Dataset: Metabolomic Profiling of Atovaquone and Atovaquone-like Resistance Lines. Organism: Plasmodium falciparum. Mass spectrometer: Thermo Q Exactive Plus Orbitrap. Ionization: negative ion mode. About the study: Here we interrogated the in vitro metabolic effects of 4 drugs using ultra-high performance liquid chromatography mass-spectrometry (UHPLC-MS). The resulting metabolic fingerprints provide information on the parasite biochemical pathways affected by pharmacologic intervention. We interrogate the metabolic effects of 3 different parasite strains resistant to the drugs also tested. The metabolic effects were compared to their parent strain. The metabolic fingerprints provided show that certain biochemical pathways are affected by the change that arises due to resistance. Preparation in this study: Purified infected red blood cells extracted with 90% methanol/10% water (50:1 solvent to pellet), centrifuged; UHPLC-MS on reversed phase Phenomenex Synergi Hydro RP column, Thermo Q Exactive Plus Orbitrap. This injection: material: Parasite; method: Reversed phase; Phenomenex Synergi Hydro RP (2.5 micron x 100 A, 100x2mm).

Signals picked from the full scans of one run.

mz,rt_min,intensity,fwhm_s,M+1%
197.043,9.16,9.0e4,88,-
201.008,9.16,7.9e4,118,-
141.005,9.16,6.6e4,17,-
186.150,9.16,6.3e4,72,-
189.980,9.16,6.1e4,88,-
121.031,9.22,1.5e5,160,-
127.040,9.29,9.1e4,19,-
338.999,9.31,5.2e4,142,-
141.000,9.33,9.7e4,15,-
141.055,9.33,7.4e4,2,-
166.994,9.36,1.7e5,22,-
131.944,9.36,6.5e4,129,-
160.977,9.36,6.4e4,70,-
141.029,9.36,6.2e4,3,-
100.040,9.38,2.6e5,79,-
87.009,9.38,2.5e5,66,-
157.048,9.39,2.4e5,62,-
102.020,9.39,1.2e5,131,-
169.012,9.39,1.1e5,66,-
176.984,9.39,1.0e5,59,-
142.996,9.39,9.0e4,41,-
141.055,9.39,8.6e4,4,-
187.022,9.39,7.6e4,125,-
104.021,9.39,6.7e4,42,-
146.997,9.39,6.7e4,36,-
242.980,9.39,5.3e4,117,-
141.034,9.40,9.2e4,7,-
172.958,9.40,4.7e4,189,-
256.996,9.41,2.2e5,200,-
213.124,9.41,5.2e4,46,-
141.000,9.42,9.7e4,9,-
141.035,9.42,8.8e4,9,-
94.981,9.44,2.5e5,125,-
105.017,9.44,1.3e5,70,-
141.034,9.45,7.7e4,7,-
122.033,9.46,1.0e5,37,-
141.055,9.46,8.1e4,5,-
141.055,9.51,7.6e4,2,-
204.124,9.57,2.2e5,3,-
204.124,9.61,2.0e5,3,-
204.124,9.70,2.2e5,5,-
204.124,10.12,1.6e5,3,-
364.172,10.14,6.5e4,64,-
204.124,10.16,1.6e5,6,-
214.213,10.19,4.7e4,10,-
298.164,10.26,1.4e5,60,-
336.177,10.27,8.9e4,62,-
204.124,10.30,1.7e5,5,-
268.189,10.31,1.0e5,54,12
373.174,10.31,8.8e4,60,-
451.352,10.33,1.5e5,46,-
340.211,10.33,1.3e5,49,-
412.163,10.33,4.8e4,58,-
527.338,10.35,8.1e4,47,-
379.191,10.35,5.9e4,58,-
344.176,10.36,7.3e4,53,-
306.229,10.37,1.8e5,53,-
133.051,10.37,7.2e4,72,-
330.160,10.37,6.5e4,62,-
282.169,10.38,2.0e5,64,-
312.179,10.38,6.1e4,59,-
297.188,10.42,3.3e5,52,-
275.203,10.42,1.3e5,52,-
358.155,10.42,5.4e4,64,-
378.188,10.43,3.3e5,60,-
366.178,10.43,6.7e4,48,-
214.213,10.43,5.1e4,13,-
275.206,10.43,4.7e4,56,-
454.174,10.46,1.2e5,62,-
215.179,10.46,6.9e4,55,-
311.173,10.46,6.9e4,52,-
533.355,10.46,6.3e4,48,-
204.124,10.47,1.5e5,6,-
430.373,10.50,5.1e4,40,-
214.213,10.52,4.7e4,10,-
429.370,10.54,2.1e5,40,-
204.124,10.60,1.5e5,5,-
141.055,10.60,8.4e4,33,-
277.202,10.65,7.4e4,54,-
204.124,10.68,1.4e5,5,-
141.055,10.70,1.0e5,6,-
171.066,10.76,1.4e5,11,-
244.192,10.76,8.8e4,31,-
141.055,10.79,1.2e5,6,-
183.114,10.79,4.8e4,43,-
216.160,10.81,1.7e5,35,-
201.077,10.85,5.0e4,24,-
262.130,10.90,1.6e5,28,13
199.059,10.91,3.3e5,22,7
352.159,10.97,2.6e5,31,14
141.055,10.97,1.7e5,12,-
187.061,10.97,9.3e4,22,-
177.077,11.01,2.0e5,22,8
131.071,11.01,1.4e5,23,-
374.311,11.02,1.9e5,18,-
131.035,11.02,8.0e4,23,-
430.373,11.02,5.5e4,16,-
151.088,11.03,6.1e4,8,-
253.069,11.04,6.5e4,7,-
209.043,11.04,5.2e4,6,-
127.076,11.05,1.8e5,7,-
127.040,11.06,2.9e5,7,7
132.924,11.06,6.5e4,63,-
131.944,11.06,6.2e4,28,-
451.352,11.09,9.3e4,16,-
429.370,11.10,1.7e5,18,-
201.161,11.10,4.8e4,20,-
213.038,11.11,2.2e5,29,-
159.939,11.11,9.9e4,94,-
157.051,11.12,5.7e4,15,-
136.077,11.13,1.6e5,9,-
113.061,11.16,9.9e4,110,-
294.255,11.17,8.9e4,7,-
276.218,11.19,7.0e4,8,-
284.223,11.21,6.6e4,7,-
285.182,11.21,6.3e4,7,-
265.169,11.22,8.9e4,30,-
143.035,11.22,8.6e4,30,-
147.030,11.22,7.5e4,5,-
299.271,11.22,6.3e4,4,-
360.276,11.22,4.7e4,7,-
285.255,11.23,3.0e5,6,19
342.229,11.23,2.0e5,6,19
357.240,11.23,1.8e5,5,18
343.260,11.23,1.6e5,8,21
303.229,11.23,1.4e5,6,-
116.035,11.23,1.4e5,29,-
330.229,11.23,1.3e5,7,19
287.198,11.23,1.1e5,6,-
185.007,11.23,9.2e4,5,-
300.218,11.23,6.9e4,7,-
282.208,11.23,6.9e4,9,-
328.250,11.23,6.5e4,6,-
345.240,11.23,6.0e4,7,-
284.260,11.23,5.8e4,8,-
444.381,11.23,5.8e4,23,-
346.224,11.23,5.4e4,6,-
330.265,11.23,5.3e4,9,-
273.219,11.23,5.0e4,40,-
346.260,11.23,4.8e4,7,-
359.292,11.24,2.8e5,5,22
199.023,11.24,2.2e5,5,-
344.245,11.24,2.2e5,7,19
196.134,11.24,1.5e5,5,-
290.198,11.24,1.2e5,7,-
360.240,11.24,1.2e5,6,-
243.171,11.24,1.1e5,5,-
299.198,11.24,8.5e4,5,-
221.004,11.24,8.2e4,5,-
359.256,11.24,8.1e4,7,-
499.448,11.24,8.0e4,8,-
240.161,11.24,7.8e4,7,-
327.229,11.24,7.8e4,6,-
207.150,11.24,7.5e4,5,-
297.219,11.24,6.8e4,5,-
313.214,11.24,6.7e4,6,-
299.234,11.24,6.3e4,6,-
192.103,11.24,6.1e4,5,-
316.213,11.24,6.0e4,5,-
341.245,11.24,5.9e4,7,-
208.135,11.24,5.5e4,10,-
315.229,11.24,5.5e4,6,-
301.213,11.24,5.3e4,6,-
303.193,11.24,5.0e4,7,-
164.072,11.24,4.8e4,7,-
330.102,11.24,4.7e4,5,-
354.138,11.25,1.9e5,6,-
321.232,11.25,8.8e4,38,-
331.261,11.25,8.1e4,20,-
166.087,11.25,7.6e4,24,-
328.122,11.25,6.2e4,5,-
335.248,11.25,5.8e4,5,-
150.092,11.25,5.5e4,5,-
178.087,11.25,5.3e4,5,-
388.271,11.26,9.3e4,30,-
368.154,11.27,1.8e5,14,14
214.988,11.27,1.0e5,7,-
302.999,11.27,6.0e4,11,-
498.984,11.27,5.8e4,9,-
283.029,11.28,8.1e4,12,-
340.995,11.28,7.9e4,16,-
189.980,11.28,7.3e4,10,-
334.978,11.28,5.6e4,8,-
202.026,11.28,4.8e4,11,-
296.991,11.28,4.8e4,6,-
456.996,11.29,1.5e5,7,15
366.994,11.29,9.9e4,14,-
285.027,11.29,6.0e4,41,-
238.969,11.29,5.1e4,14,-
390.144,11.29,5.0e4,11,-
192.959,11.30,8.5e4,16,-
188.972,11.30,7.1e4,10,-
527.338,11.30,6.3e4,12,-
530.160,11.30,6.1e4,8,-
329.017,11.30,4.7e4,16,-
360.977,11.31,9.6e4,10,-
248.114,11.31,7.3e4,28,-
254.959,11.31,6.0e4,14,-
392.965,11.31,4.9e4,9,-
454.174,11.32,2.0e5,14,19
403.024,11.33,2.3e5,14,-
313.022,11.33,1.4e5,21,-
316.979,11.33,1.3e5,16,-
358.155,11.33,9.8e4,11,-
416.981,11.33,8.0e4,11,-
431.055,11.33,6.7e4,20,-
485.027,11.33,6.2e4,14,-
318.974,11.33,5.1e4,13,-
231.019,11.34,2.9e5,26,9
400.202,11.34,1.8e5,14,20
219.977,11.34,7.7e4,16,-
232.975,11.34,5.8e4,18,-
275.045,11.34,5.0e4,14,-
219.087,11.35,2.8e5,22,-
247.014,11.35,1.1e5,15,-
482.205,11.35,8.9e4,18,24
289.061,11.35,8.2e4,28,-
343.033,11.36,1.1e5,19,-
217.039,11.37,7.7e4,36,-
328.041,11.39,9.3e4,38,-
265.003,11.41,1.1e5,39,-
263.007,11.42,2.7e5,44,-
234.106,11.44,1.4e5,34,-
371.064,11.44,5.2e4,25,-
259.050,11.44,5.0e4,36,-
409.041,11.45,1.8e5,41,16
209.059,11.45,1.1e5,27,-
249.027,11.45,6.8e4,39,-
345.010,11.45,6.3e4,30,-
383.100,11.46,1.1e5,50,-
229.057,11.46,7.5e4,65,-
291.039,11.47,7.9e4,39,-
355.069,11.48,3.3e5,53,14
261.134,11.48,1.7e5,30,14
237.036,11.49,7.2e4,137,-
262.130,11.52,2.3e5,30,-
301.097,11.52,1.3e5,51,-
437.072,11.52,7.4e4,55,-
127.040,11.52,6.7e4,9,-
277.129,11.52,6.5e4,39,-
174.085,11.52,5.4e4,32,-
216.161,11.53,2.7e5,78,-
406.219,11.53,5.0e4,21,-
361.086,11.60,6.1e4,54,-
219.087,11.63,1.8e5,7,-
127.040,11.63,6.3e4,3,-
280.159,11.67,8.6e4,22,-
357.313,11.69,7.4e4,29,-
246.135,11.70,2.9e5,122,-
232.119,11.71,3.3e5,166,-
204.124,11.71,3.0e5,182,-
151.061,11.73,2.2e5,6,-
189.077,11.73,1.7e5,15,-
259.014,11.76,6.8e4,44,-
263.150,11.79,8.0e4,120,-
127.040,11.81,6.8e4,11,-
265.031,11.84,7.9e4,29,-
204.121,11.86,1.3e5,42,-
304.158,11.86,5.7e4,25,-
352.159,11.89,1.6e5,46,-
211.059,11.89,1.3e5,35,-
286.239,11.89,1.0e5,29,-
417.334,11.89,9.5e4,29,27
390.232,11.92,4.8e4,44,-
356.262,11.94,6.6e4,67,-
185.022,11.94,4.7e4,54,-
155.033,11.95,2.9e5,142,-
171.052,11.95,5.2e4,63,-
151.061,11.96,2.1e5,19,-
174.077,11.96,9.5e4,17,-
179.092,11.96,5.9e4,48,-
262.147,11.99,6.4e4,48,-
115.096,11.99,4.8e4,45,-
194.095,12.05,2.9e5,63,-
115.004,12.05,2.8e5,13,-
184.115,12.05,1.2e5,41,-
196.092,12.05,1.0e5,62,-
149.063,12.05,5.0e4,69,-
183.033,12.06,1.0e5,64,-
317.245,12.06,9.7e4,75,-
119.032,12.06,6.0e4,59,-
152.019,12.06,5.6e4,42,-
153.016,12.07,7.2e4,40,-
279.083,12.08,3.0e5,56,-
157.051,12.08,2.3e5,9,-
202.126,12.08,1.6e5,47,-
224.127,12.08,1.4e5,39,-
307.114,12.08,7.3e4,52,-
230.195,12.12,6.3e4,56,-
122.061,12.12,5.4e4,68,-
157.051,12.13,2.5e5,4,8
185.082,12.14,1.9e5,20,-
159.030,12.15,7.4e4,17,-
151.061,12.16,2.2e5,2,-
333.055,12.16,1.4e5,127,-
261.146,12.18,7.6e4,34,-
189.058,12.18,4.6e4,55,-
161.045,12.19,1.8e5,14,-
213.125,12.19,7.8e4,38,-
141.053,12.19,7.4e4,121,-
263.012,12.19,5.4e4,66,-
249.134,12.19,5.0e4,53,-
203.073,12.20,8.1e4,47,-
362.249,12.20,6.8e4,13,-
149.043,12.20,6.5e4,52,-
147.047,12.21,1.5e5,62,-
113.024,12.22,6.0e4,22,-
209.041,12.23,7.6e4,34,-
223.145,12.24,1.4e5,46,-
282.169,12.28,1.6e5,36,17
138.056,12.30,9.4e4,11,-
192.096,12.30,6.7e4,17,-
147.030,12.31,2.1e5,16,-
191.073,12.32,1.9e5,54,-
272.223,12.33,2.1e5,25,-
243.208,12.37,2.2e5,19,-
151.061,12.37,2.2e5,61,-
235.119,12.37,1.8e5,143,-
219.087,12.37,1.4e5,100,-
275.198,12.37,1.1e5,31,-
151.040,12.37,6.3e4,35,-
278.194,12.37,5.6e4,53,-
318.242,12.37,5.3e4,20,-
385.307,12.37,4.8e4,101,-
173.129,12.38,1.6e5,129,-
418.318,12.39,5.9e4,70,-
127.040,12.40,1.2e5,23,-
217.108,12.41,2.1e5,140,-
225.008,12.41,7.9e4,7,-
314.245,12.43,5.2e4,21,-
127.040,12.45,1.1e5,2,-
125.061,12.51,1.1e5,13,-
343.260,12.52,1.6e5,32,21
127.040,12.52,1.4e5,4,-
290.161,12.52,1.3e5,88,-
281.223,12.52,7.3e4,87,-
161.045,12.52,4.9e4,7,-
297.255,12.53,1.2e5,32,-
115.004,12.56,7.6e4,13,-
190.077,12.56,5.2e4,33,-
167.033,12.57,3.0e5,8,-
173.045,12.57,2.8e5,11,-
133.014,12.57,2.7e5,11,-
282.207,12.57,2.2e5,16,15
127.040,12.57,1.6e5,18,-
245.151,12.57,9.5e4,35,-
390.286,12.57,8.1e4,135,-
249.036,12.57,7.7e4,8,-
369.276,12.57,5.4e4,49,-
429.370,12.57,4.8e4,48,-
227.054,12.58,1.1e5,8,-
248.114,12.58,7.8e4,32,-
389.302,12.58,6.9e4,55,-
197.043,12.58,5.6e4,23,-
157.051,12.59,1.3e5,19,-
243.019,12.59,6.4e4,7,-
306.156,12.61,5.9e4,22,-
228.124,12.63,1.7e5,15,-
256.119,12.63,1.4e5,11,-
315.106,12.63,9.8e4,7,-
186.077,12.64,1.9e5,14,-
316.140,12.65,8.0e4,12,-
174.077,12.66,1.0e5,11,-
292.096,12.66,5.7e4,10,-
417.297,12.66,4.8e4,26,-
161.045,12.70,1.3e5,10,-
333.232,12.70,5.1e4,26,-
262.130,12.71,2.3e5,26,11
157.051,12.71,1.7e5,23,-
161.063,12.71,5.1e4,18,-
218.065,12.71,5.0e4,10,-
199.059,12.72,1.6e5,22,-
194.043,12.72,1.1e5,10,-
194.119,12.72,8.5e4,25,-
238.085,12.72,6.1e4,18,-
315.156,12.72,5.4e4,11,-
112.040,12.73,2.2e5,10,-
144.067,12.73,7.6e4,18,-
131.035,12.74,2.2e5,14,-
357.203,12.74,5.1e4,10,-
348.203,12.75,8.1e4,23,-
228.094,12.75,5.9e4,15,-
118.059,12.76,6.8e4,19,-
318.229,12.76,5.0e4,37,-
324.216,12.77,1.1e5,81,-
303.076,12.77,5.8e4,14,-
309.093,12.78,7.0e4,15,-
255.121,12.78,6.6e4,14,-
304.213,12.78,6.3e4,18,-
454.174,12.78,5.4e4,28,-
340.210,12.79,9.5e4,22,-
241.069,12.79,6.8e4,21,-
271.203,12.80,6.0e4,23,-
290.197,12.81,2.7e5,29,16
189.094,12.82,1.5e5,15,-
256.192,12.82,6.6e4,26,-
390.250,12.82,4.6e4,19,-
320.206,12.83,1.4e5,31,-
251.111,12.84,5.2e4,14,-
272.223,12.85,2.3e5,20,-
